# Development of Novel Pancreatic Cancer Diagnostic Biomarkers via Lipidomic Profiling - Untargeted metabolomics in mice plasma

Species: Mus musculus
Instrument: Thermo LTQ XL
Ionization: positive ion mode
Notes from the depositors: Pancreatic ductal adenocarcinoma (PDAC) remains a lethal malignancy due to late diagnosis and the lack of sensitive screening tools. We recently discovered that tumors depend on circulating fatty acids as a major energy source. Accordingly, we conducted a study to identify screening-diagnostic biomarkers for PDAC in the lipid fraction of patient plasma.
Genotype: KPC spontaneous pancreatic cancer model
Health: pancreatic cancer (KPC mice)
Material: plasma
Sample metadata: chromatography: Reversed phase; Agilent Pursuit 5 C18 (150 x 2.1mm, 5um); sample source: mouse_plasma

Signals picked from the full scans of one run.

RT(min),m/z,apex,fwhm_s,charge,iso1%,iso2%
0.08,171.098,2.7e5,5,-,-,-
0.35,280.161,2.8e5,4,-,-,-
0.47,152.946,3.1e5,8,-,-,-
0.55,152.946,3.2e5,9,-,-,-
0.68,280.161,3.2e5,3,-,-,-
0.83,280.161,3.1e5,3,-,-,-
0.92,152.946,3.2e5,14,-,-,-
1.02,280.161,2.6e5,3,-,-,-
1.04,195.035,3.9e5,4,-,-,-
1.07,160.132,1.7e6,2,-,-,-
1.08,80.947,7.0e5,4,-,-,-
1.13,216.922,1.8e6,11,-,-,-
1.13,104.106,9.7e5,9,-,-,-
1.13,156.041,8.3e5,3,-,-,-
1.16,203.051,1.6e7,11,1,6,-
1.16,158.963,2.7e6,11,-,-,-
1.16,219.025,2.5e6,12,-,-,-
1.16,83.046,2.4e6,11,-,-,-
1.16,90.976,1.7e6,11,-,-,-
1.16,225.033,8.7e5,4,-,-,-
1.17,271.038,9.5e5,6,-,-,-
1.17,140.067,3.3e6,10,-,-,-
1.20,281.171,1.8e6,17,-,-,-
1.21,217.103,6.0e6,12,-,-,-
1.21,301.140,4.0e6,15,-,-,-
1.21,226.950,2.6e6,10,-,-,-
1.21,118.086,2.3e6,17,-,-,-
1.21,115.036,1.3e6,8,-,-,-
1.25,135.002,2.8e6,10,-,-,-
1.25,270.976,1.2e6,4,-,-,-
1.25,157.083,1.6e6,17,-,-,-
1.27,231.119,8.5e5,6,-,-,-
1.30,132.101,7.1e6,15,-,-,-
1.30,166.085,1.9e6,10,-,-,-
1.30,289.161,1.3e6,6,-,-,-
1.31,245.135,1.2e6,4,-,-,-
1.31,333.187,1.1e6,3,-,-,-
1.31,414.213,9.0e5,7,-,-,-
1.33,273.065,1.1e6,3,-,-,-
1.33,347.202,8.7e5,2,-,-,-
